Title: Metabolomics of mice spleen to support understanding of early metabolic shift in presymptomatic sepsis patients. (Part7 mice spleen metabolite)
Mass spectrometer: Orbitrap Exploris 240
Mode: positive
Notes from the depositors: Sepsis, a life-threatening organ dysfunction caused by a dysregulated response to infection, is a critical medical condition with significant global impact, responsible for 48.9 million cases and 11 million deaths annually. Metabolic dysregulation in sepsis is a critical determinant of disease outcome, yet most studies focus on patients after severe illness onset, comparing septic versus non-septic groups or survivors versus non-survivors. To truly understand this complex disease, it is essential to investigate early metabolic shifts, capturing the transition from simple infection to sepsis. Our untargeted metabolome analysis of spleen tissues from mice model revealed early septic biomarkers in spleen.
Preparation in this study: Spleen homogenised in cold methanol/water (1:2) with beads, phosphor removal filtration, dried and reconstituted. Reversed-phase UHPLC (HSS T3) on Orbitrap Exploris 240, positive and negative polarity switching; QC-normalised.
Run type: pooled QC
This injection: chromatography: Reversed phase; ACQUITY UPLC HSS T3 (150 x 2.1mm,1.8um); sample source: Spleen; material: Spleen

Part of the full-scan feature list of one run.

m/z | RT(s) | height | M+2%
366.202 | 386 | 6.2e5 | -
726.756 | 386 | 3.9e5 | -
388.184 | 386 | 3.4e5 | -
390.740 | 386 | 1.3e6 | -
594.022 | 386 | 8.6e5 | -
347.171 | 386 | 6.8e5 | -
326.208 | 386 | 5.3e5 | -
705.390 | 386 | 5.2e5 | -
202.078 | 387 | 2.7e6 | -
794.906 | 387 | 2.7e6 | -
877.205 | 387 | 2.0e6 | -
876.954 | 387 | 1.9e6 | -
85.440 | 387 | 1.6e6 | -
724.142 | 387 | 1.4e6 | -
742.648 | 387 | 1.4e6 | -
317.147 | 387 | 1.2e6 | -
672.010 | 387 | 9.5e5 | -
717.838 | 387 | 8.9e5 | -
876.703 | 387 | 8.2e5 | -
203.086 | 387 | 8.1e5 | -
512.583 | 387 | 7.9e5 | -
653.316 | 387 | 7.6e5 | -
514.731 | 387 | 7.1e5 | -
555.362 | 387 | 6.6e5 | -
85.327 | 387 | 6.0e5 | -
85.382 | 387 | 5.5e5 | -
702.168 | 387 | 5.4e5 | -
642.665 | 387 | 5.3e5 | -
583.377 | 387 | 5.1e5 | -
524.951 | 387 | 4.9e5 | -
805.896 | 387 | 4.9e5 | -
647.115 | 387 | 4.6e5 | -
701.767 | 387 | 4.6e5 | -
81.070 | 387 | 4.3e5 | -
410.262 | 387 | 4.0e5 | -
581.626 | 387 | 3.5e5 | -
729.884 | 387 | 3.3e5 | -
234.134 | 388 | 2.5e6 | -
724.393 | 388 | 2.1e6 | -
596.834 | 388 | 1.9e6 | -
652.854 | 388 | 1.5e6 | -
596.583 | 388 | 1.2e6 | -
644.341 | 388 | 1.1e6 | -
421.256 | 388 | 1.0e6 | -
579.716 | 388 | 8.8e5 | -
742.395 | 388 | 8.4e5 | -
334.140 | 388 | 8.4e5 | -
494.258 | 388 | 6.2e5 | -
491.240 | 388 | 5.6e5 | -
580.117 | 388 | 4.5e5 | -
600.359 | 388 | 3.8e5 | -
655.331 | 388 | 2.7e5 | -
316.223 | 388 | 9.3e5 | -
583.835 | 388 | 6.2e5 | -
324.155 | 388 | 5.9e5 | -
583.584 | 388 | 5.7e5 | -
467.896 | 388 | 5.4e5 | -
600.824 | 388 | 5.1e5 | -
612.321 | 388 | 4.3e5 | -
802.771 | 388 | 4.3e5 | -
71.036 | 388 | 4.2e5 | -
267.168 | 388 | 3.9e5 | -
777.776 | 388 | 3.7e5 | -
751.638 | 388 | 3.7e5 | -
547.329 | 388 | 3.6e5 | -
778.444 | 388 | 3.5e5 | -
646.865 | 388 | 2.9e5 | -
573.817 | 389 | 2.7e6 | -
314.090 | 389 | 2.4e6 | -
520.314 | 389 | 2.0e6 | -
567.290 | 389 | 1.7e6 | -
159.092 | 389 | 1.3e6 | -
818.789 | 389 | 1.2e6 | -
595.663 | 389 | 8.6e5 | -
117.070 | 389 | 6.4e5 | -
513.275 | 389 | 5.9e5 | -
346.137 | 389 | 4.5e5 | -
671.736 | 389 | 4.1e5 | -
249.127 | 389 | 3.7e5 | -
170.060 | 389 | 3.5e5 | -
850.932 | 389 | 3.5e5 | -
440.251 | 389 | 3.2e5 | -
359.229 | 389 | 3.0e5 | -
356.161 | 390 | 1.4e6 | -
538.269 | 390 | 1.2e6 | -
185.128 | 390 | 8.6e5 | -
768.904 | 390 | 5.9e5 | -
597.883 | 390 | 5.8e5 | -
732.368 | 390 | 5.7e5 | -
769.153 | 390 | 5.2e5 | -
688.844 | 390 | 4.2e5 | -
504.796 | 390 | 3.4e5 | -
598.709 | 390 | 3.3e5 | -
458.309 | 390 | 2.6e6 | -
227.175 | 390 | 2.6e6 | -
569.377 | 390 | 1.7e6 | -
373.281 | 390 | 1.5e6 | -
748.134 | 390 | 1.4e6 | -
748.385 | 390 | 1.3e6 | -
776.102 | 390 | 1.1e6 | -
